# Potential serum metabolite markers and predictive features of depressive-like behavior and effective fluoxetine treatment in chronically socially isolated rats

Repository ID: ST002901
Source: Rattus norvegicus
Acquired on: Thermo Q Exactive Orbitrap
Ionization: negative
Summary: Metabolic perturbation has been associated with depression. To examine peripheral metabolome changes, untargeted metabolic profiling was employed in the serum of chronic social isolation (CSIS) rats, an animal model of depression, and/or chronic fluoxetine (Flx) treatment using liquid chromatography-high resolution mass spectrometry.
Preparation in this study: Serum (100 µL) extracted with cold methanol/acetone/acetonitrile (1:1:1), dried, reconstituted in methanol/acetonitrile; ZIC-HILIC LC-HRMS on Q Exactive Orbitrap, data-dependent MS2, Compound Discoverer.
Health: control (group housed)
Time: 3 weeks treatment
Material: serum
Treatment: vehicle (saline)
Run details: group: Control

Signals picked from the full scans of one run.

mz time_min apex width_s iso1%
123.9032 22.91 1.1e4 40 -
168.8765 22.91 1.1e4 40 -
376.8124 22.91 1.1e4 30 -
378.9058 22.91 1.0e4 33 -
472.8335 22.91 9.9e3 26 -
149.8883 22.91 9.6e3 36 -
220.8965 22.91 8.7e3 20 -
256.9554 22.91 8.6e3 43 -
75.0090 22.97 3.4e5 63 -
144.9605 22.97 1.8e5 36 4
336.8588 22.97 1.3e5 26 11
128.8794 22.97 1.2e5 40 -
197.8904 22.97 1.1e5 30 -
180.9183 22.97 1.0e5 46 -
172.8686 22.97 9.7e4 36 -
180.9005 22.97 9.1e4 33 -
334.8795 22.97 6.4e4 30 10
141.9136 22.97 5.1e4 26 -
234.9549 22.97 3.9e4 40 -
199.8875 22.97 3.7e4 30 -
386.8412 22.97 3.2e4 30 -
147.9402 22.97 3.1e4 36 -
182.8973 22.97 2.8e4 36 -
224.9093 22.97 2.8e4 26 -
240.9112 22.97 2.6e4 36 -
206.9732 22.97 2.5e4 106 -
243.9131 22.97 2.4e4 33 -
176.9259 22.97 2.4e4 49 -
103.9212 22.97 2.3e4 36 -
332.8999 22.97 2.0e4 26 -
334.8635 22.97 2.0e4 26 -
402.8669 22.97 1.9e4 49 -
186.9547 22.97 1.7e4 40 -
404.8460 22.97 1.6e4 30 -
104.9292 22.97 1.5e4 30 -
326.8299 22.97 1.5e4 30 -
470.8541 22.97 1.5e4 36 -
143.9107 22.97 1.4e4 30 -
482.7889 22.97 1.3e4 26 -
224.9264 22.97 1.3e4 36 -
251.9449 22.97 1.1e4 36 -
476.7756 22.97 1.1e4 20 -
212.8819 22.97 1.1e4 33 -
480.8098 22.97 1.0e4 26 -
142.9651 22.97 9.7e3 36 -
279.8274 22.97 9.6e3 20 -
136.9110 23.02 2.8e4 33 -
216.8774 23.02 1.9e4 30 -
98.9078 23.02 1.6e4 56 -
400.8875 23.02 1.3e4 26 -
408.8228 23.02 1.3e4 26 -
138.9080 23.02 1.2e4 33 -
77.0154 23.02 1.1e4 23 -
124.8925 23.02 1.0e4 23 -
350.8742 23.02 9.9e3 26 -
105.9371 23.02 9.9e3 40 -
252.8088 23.02 9.3e3 46 -
241.9164 23.08 5.9e4 40 -
143.8662 23.08 2.5e4 56 -
127.8715 23.08 1.4e4 43 -
146.9338 23.08 1.3e4 13 -
157.0879 23.08 1.2e4 168 -
163.8739 23.08 1.1e4 86 -
239.9007 23.08 9.4e3 40 -
159.8796 23.13 8.2e4 63 -
89.0159 23.13 5.1e4 26 -
201.9274 23.13 1.5e4 40 -
268.9520 23.13 1.1e4 23 -
179.9249 23.13 9.4e3 56 -
86.0002 23.18 1.3e5 66 -
214.8977 23.18 1.0e5 79 -
216.8945 23.18 6.0e4 59 -
193.8777 23.18 2.1e4 36 -
210.8679 23.18 2.1e4 43 -
326.9033 23.18 1.8e4 66 -
174.8658 23.18 1.7e4 49 -
278.9809 23.18 1.4e4 53 -
178.9785 23.18 1.3e4 125 -
218.8916 23.18 1.2e4 53 -
300.9627 23.18 1.1e4 235 -
122.0342 23.18 1.0e4 112 -
288.7664 23.18 8.6e3 43 -
237.9036 23.24 1.5e4 20 -
103.9532 23.24 1.0e4 125 -
207.9317 23.24 8.5e3 33 -
118.9054 23.29 2.1e5 26 -
135.0771 23.29 2.5e4 531 -
324.9239 23.29 1.9e4 132 -
346.9681 23.29 1.1e4 171 -
116.9085 23.35 2.5e5 36 -
89.0288 23.35 1.7e5 13 -
120.9025 23.35 7.4e4 43 -
112.9830 23.35 1.1e4 23 -
89.0028 23.46 5.9e4 53 -
91.0293 23.51 2.3e5 86 -
61.9883 23.57 4.9e5 13 -
201.0388 23.57 9.1e4 245 -
89.0475 23.57 6.2e4 30 -
130.9312 23.57 5.3e4 554 -
162.8950 23.57 3.9e4 326 -
160.8979 23.57 3.8e4 296 -
126.9064 23.57 1.1e4 49 -
126.9372 23.62 4.4e5 59 -
129.0570 23.62 3.9e5 16 -
188.0572 23.62 1.2e4 119 -
103.0412 23.68 4.5e5 17 -
89.0465 23.68 4.2e4 23 -
129.0207 23.68 2.4e4 115 -
61.9882 23.73 4.9e5 20 -
132.8691 23.73 4.8e5 40 -
128.9343 23.73 2.9e5 102 -
155.8753 23.73 1.8e5 298 -
121.0308 23.73 1.1e5 872 -
157.8732 23.73 8.7e4 298 -
128.0462 23.73 2.2e4 343 -
221.0127 23.73 1.5e4 36 -
164.8919 23.73 1.4e4 142 -
186.0464 23.73 1.1e4 40 -
187.8432 23.73 9.1e3 56 -
306.9191 23.73 8.5e3 155 -
129.0571 23.79 3.7e5 56 -
116.9085 23.79 2.5e5 36 -
122.0261 23.79 1.2e5 380 -
94.9728 23.79 2.5e4 736 -
115.0221 23.79 2.2e4 567 -
145.0518 23.84 4.4e4 53 -
185.1191 23.84 1.5e4 59 -
286.9697 23.84 8.4e3 36 -
202.0422 23.95 8.7e3 82 -
61.9883 24.01 4.8e5 17 -
91.0292 24.01 1.9e5 10 -
89.0020 24.01 4.9e4 50 -
77.0156 24.12 1.4e4 23 -
126.9372 24.18 4.7e5 30 -
116.9085 24.18 2.6e5 43 -
118.9054 24.18 2.6e5 86 -
91.0293 24.18 2.3e5 73 -
154.9339 24.18 1.4e4 30 -
112.9912 24.18 1.3e4 36 -
100.9545 24.18 9.9e3 82 -
200.9202 24.18 9.9e3 36 -
103.0411 24.23 4.7e5 229 -
170.8342 24.23 3.7e5 33 6
75.0090 24.23 3.2e5 40 -
168.8372 24.23 2.6e5 36 -
86.0002 24.23 1.5e5 69 -
120.9025 24.23 8.7e4 89 -
174.8298 24.23 7.5e4 33 -
89.0342 24.23 3.5e4 30 -
224.8888 24.23 3.4e4 30 -
186.9153 24.23 3.0e4 26 -
222.8917 24.23 2.7e4 26 -
197.8528 24.23 2.7e4 33 -
193.8401 24.23 2.6e4 30 -
195.8559 24.23 2.6e4 26 -
188.9124 24.23 2.4e4 23 -
136.8733 24.23 2.2e4 30 -
198.9233 24.23 2.1e4 26 -
226.8864 24.23 1.8e4 26 -
180.8630 24.23 1.8e4 36 -
134.8764 24.23 1.7e4 26 -
191.8434 24.23 1.7e4 39 -
178.8659 24.23 1.7e4 20 -
199.8504 24.23 1.3e4 36 -
195.8376 24.23 1.1e4 30 -
176.8270 24.29 2.5e4 39 -
190.9109 24.34 1.1e4 26 -
115.0414 24.45 9.6e4 239 -
89.0344 24.45 4.2e4 16 -
103.9212 24.56 9.7e3 166 -
89.0474 24.61 5.9e4 66 -
89.0350 24.61 4.0e4 16 -
129.0207 24.61 2.5e4 267 -
129.0401 24.61 8.7e3 82 -
126.9372 24.67 4.2e5 43 -
89.0360 24.67 2.7e4 16 -
89.0381 24.67 1.3e4 36 -
132.8691 24.72 3.8e5 36 -
77.0156 24.72 9.9e3 23 -
61.9883 24.78 4.8e5 26 -
145.0518 24.78 4.2e4 73 -
75.0089 24.83 3.0e5 10 -
89.0337 24.83 4.3e4 23 -
89.0157 24.83 4.1e4 23 -
89.0426 24.83 1.7e4 26 -
238.9499 24.83 9.1e3 112 -
128.9343 24.89 2.6e5 33 -
116.9085 24.89 2.1e5 33 -
189.9323 24.89 1.1e5 56 -
89.0028 24.89 7.3e4 76 -
158.9795 24.89 2.5e4 36 -
73.0296 24.89 1.5e4 240 -
233.9580 24.89 8.7e3 53 -
145.9429 24.94 3.5e4 49 -
91.0293 25.05 2.0e5 30 -
120.9025 25.05 6.0e4 20 -
68.9958 25.05 8.5e3 172 -
132.8691 25.11 3.9e5 30 -
126.9372 25.11 3.7e5 63 -
129.0571 25.11 3.4e5 40 -
164.8370 25.11 2.7e5 69 -
118.9054 25.11 2.1e5 43 -
86.0002 25.11 1.7e5 53 -
183.8490 25.11 6.5e4 176 -
215.0104 25.11 9.2e3 168 -
101.0254 25.16 1.5e5 49 -
101.9529 25.16 9.2e3 46 -
126.9372 25.38 3.4e5 16 -
89.0476 25.38 6.4e4 16 -
120.9025 25.38 5.6e4 30 -
80.9172 25.38 1.0e4 323 -
75.0090 25.49 2.7e5 16 -
86.0002 25.49 1.6e5 16 -
73.9707 25.49 6.6e4 73 -
117.0571 25.60 8.6e4 167 -
61.9882 25.66 5.4e5 36 -
368.9499 25.66 1.1e4 89 -
89.0223 25.71 2.3e5 73 -
77.0155 25.71 1.1e4 40 -
101.0254 25.82 1.4e5 70 -
132.8691 25.88 3.6e5 53 -
75.0090 25.88 2.8e5 47 -
116.9085 25.88 1.5e5 23 -
89.0140 25.88 2.2e4 33 -
89.0279 25.93 1.9e5 33 -
89.0338 25.93 4.1e4 13 -
89.0475 26.05 5.2e4 57 -
145.0518 26.10 3.3e4 37 -
86.0002 26.16 2.1e5 40 -
116.9085 26.16 1.3e5 27 -
141.8691 26.21 1.2e5 66 -
89.0020 26.21 4.4e4 33 -
123.9033 26.21 8.9e3 126 -
89.0029 26.32 5.4e4 27 -
89.0344 26.32 3.2e4 47 -
89.0465 26.32 3.0e4 20 -
112.9886 26.32 1.0e4 37 -
89.0364 26.44 2.0e4 47 -
92.0351 26.49 5.7e5 23 -
141.8691 26.49 1.6e5 27 -
185.8461 26.49 4.3e4 152 -
210.8678 26.49 1.6e4 179 -
77.0157 26.49 1.1e4 57 -
75.0089 26.55 2.6e5 27 -
91.0293 26.55 1.7e5 40 -
66.0097 26.55 8.5e4 133 -
137.0256 26.55 4.3e4 30 -
224.9998 26.55 2.7e4 262 -
162.8469 26.55 9.3e3 47 -
172.9586 26.60 1.5e4 33 -
92.0351 26.66 5.6e5 60 -
89.0344 26.66 4.5e4 13 -
126.0209 26.66 2.3e4 54 -
269.0253 26.66 1.4e4 146 -
208.9351 26.66 1.3e4 50 -
126.9372 26.72 2.7e5 30 -
235.9538 26.72 1.9e4 54 -
292.9865 26.72 1.3e4 146 -
337.0125 26.72 1.1e4 50 -
282.9575 26.72 8.6e3 33 -
86.0002 26.77 2.5e5 37 -
89.0038 26.77 3.3e4 17 -
138.0320 26.77 2.8e4 30 -
158.0162 26.77 9.5e3 262 -
214.9711 26.77 8.8e3 111 -
112.9911 26.77 8.8e3 90 -
132.8691 26.83 2.2e5 23 -
89.0478 26.83 5.1e4 23 -
148.9811 26.83 1.8e4 287 -
89.0074 26.83 1.2e4 20 -
141.8691 27.05 2.1e5 20 -
66.0097 27.05 7.6e4 17 -
89.0472 27.05 4.8e4 30 -
121.0421 27.05 9.4e3 321 -
61.9883 27.16 5.5e5 23 -
75.0090 27.16 2.4e5 40 -
132.8691 27.16 2.2e5 23 -
161.8768 27.16 1.2e5 138 -
89.0027 27.16 5.0e4 87 -
157.8843 27.16 1.4e4 134 -
165.8375 27.16 1.2e4 145 -
89.0279 27.22 1.7e5 57 -
122.0261 27.22 6.9e4 104 -
89.0355 27.22 4.1e4 27 -
162.8474 27.22 1.3e4 71 -
160.8501 27.22 1.1e4 30 -
77.0157 27.22 1.0e4 37 -
66.0097 27.33 9.8e4 17 -
190.8594 27.33 1.8e4 114 -
164.8370 27.39 5.5e5 145 -
86.0002 27.39 2.7e5 57 -
129.0570 27.39 2.4e5 64 7
132.8691 27.39 2.0e5 67 -
128.9343 27.39 1.9e5 114 -
158.8477 27.39 1.1e5 151 -
166.8340 27.39 5.6e4 145 -
120.9025 27.39 5.3e4 165 -
89.0470 27.39 4.7e4 17 -
89.0020 27.39 4.1e4 24 -
137.0256 27.39 4.0e4 44 -
138.0320 27.39 3.0e4 24 -
163.8739 27.39 2.1e4 134 -
315.8332 27.39 1.4e4 74 -
183.8988 27.39 1.3e4 104 -
162.8330 27.39 1.2e4 54 -
61.9882 27.44 5.7e5 27 -
126.9372 27.44 2.6e5 24 -
159.8797 27.44 1.9e5 134 -
118.9054 27.44 1.2e5 74 -
163.8406 27.44 3.7e4 155 -
146.9842 27.50 5.5e4 315 -
171.9479 27.50 1.8e4 128 -
116.9085 27.55 1.2e5 24 -
66.0097 27.55 8.8e4 24 -
138.0320 27.55 3.4e4 57 -
317.8301 27.55 1.1e4 40 -
77.0156 27.55 9.1e3 44 -
89.0475 27.61 4.6e4 74 -
188.8623 27.61 3.0e4 108 -
89.0039 27.67 2.2e4 34 -
186.8649 27.67 1.1e4 61 -
142.8696 27.72 9.3e3 97 -
75.0090 27.83 2.1e5 17 -
126.9372 27.89 2.3e5 37 -
191.8559 27.89 1.0e5 118 -
185.8664 27.89 6.8e4 121 -
131.0726 27.89 6.7e4 95 -
145.8633 27.89 3.0e4 104 -
124.8924 27.89 2.7e4 91 -
141.8691 27.95 3.4e5 54 -
214.8806 27.95 1.9e5 108 5
127.8715 27.95 3.1e4 108 -
261.8130 27.95 1.8e4 91 -
205.8403 27.95 1.7e4 111 -
212.8852 27.95 1.2e4 84 -
260.8157 27.95 1.1e4 91 -
162.8345 27.95 1.0e4 51 -
191.9947 27.95 9.8e3 44 -
75.0090 28.00 2.0e5 71 -
259.8160 28.00 1.3e5 98 -
66.0097 28.00 8.5e4 20 -
258.8189 28.00 2.9e4 95 -
207.8373 28.00 1.8e4 91 -
325.7323 28.00 9.3e3 74 -
122.8955 28.06 7.5e4 98 -
125.8744 28.06 4.1e4 115 -
139.8740 28.06 2.5e4 81 -
186.8984 28.06 2.2e4 84 -
89.0343 28.06 2.1e4 27 -
168.8879 28.06 1.8e4 101 -
137.9063 28.06 1.2e4 172 -
257.8194 28.12 4.1e5 98 -
255.8223 28.12 3.9e5 101 -
143.8662 28.12 2.0e5 108 3
103.0413 28.12 1.6e5 41 -
219.8458 28.12 6.6e4 98 -
221.8429 28.12 5.2e4 95 -
180.8798 28.12 3.0e4 95 -
256.8220 28.12 2.6e4 101 -
253.8269 28.12 2.3e4 98 -
241.8992 28.12 1.6e4 91 -
223.8399 28.12 1.1e4 91 -
347.8607 28.12 9.5e3 34 -
163.9093 28.17 2.6e4 218 -
224.8274 28.17 2.2e4 68 -
222.8303 28.17 2.0e4 78 -
165.9069 28.17 1.3e4 202 -
128.9343 28.23 1.6e5 47 3
129.0571 28.34 1.7e5 27 -
89.0160 28.34 1.8e4 24 -
132.8691 28.40 1.5e5 27 -
91.0293 28.40 1.1e5 47 -
178.8813 28.40 7.3e4 101 -
201.8027 28.40 6.9e4 95 -
193.8161 28.40 3.8e4 95 -
89.0345 28.40 2.9e4 27 -
323.7357 28.40 1.1e4 57 -
226.8244 28.40 8.6e3 57 -
66.0097 28.45 1.0e5 47 -
71.0139 28.45 5.3e4 115 -
89.0035 28.51 2.1e4 20 -
245.8946 28.57 1.2e4 129 -
119.9483 28.62 1.4e5 134 -
116.9085 28.62 1.2e5 27 -
243.8993 28.62 3.0e4 118 -
86.0002 28.68 2.4e5 68 -
126.9372 28.68 2.4e5 193 -
83.0255 28.68 1.0e5 363 -
89.0474 28.68 3.2e4 24 -
213.8898 28.68 1.4e4 98 -
200.8062 28.68 8.6e3 88 -
119.9483 28.73 1.4e5 13 -
218.8767 28.73 8.7e3 132 -
89.0343 28.79 1.9e4 40 -
103.0411 28.85 1.3e5 65 -
132.8691 28.85 1.1e5 24 -
145.0518 28.90 3.1e4 41 -
118.9053 28.96 1.1e5 10 -
86.0002 29.07 2.9e5 17 -
75.0090 29.07 1.5e5 37 -
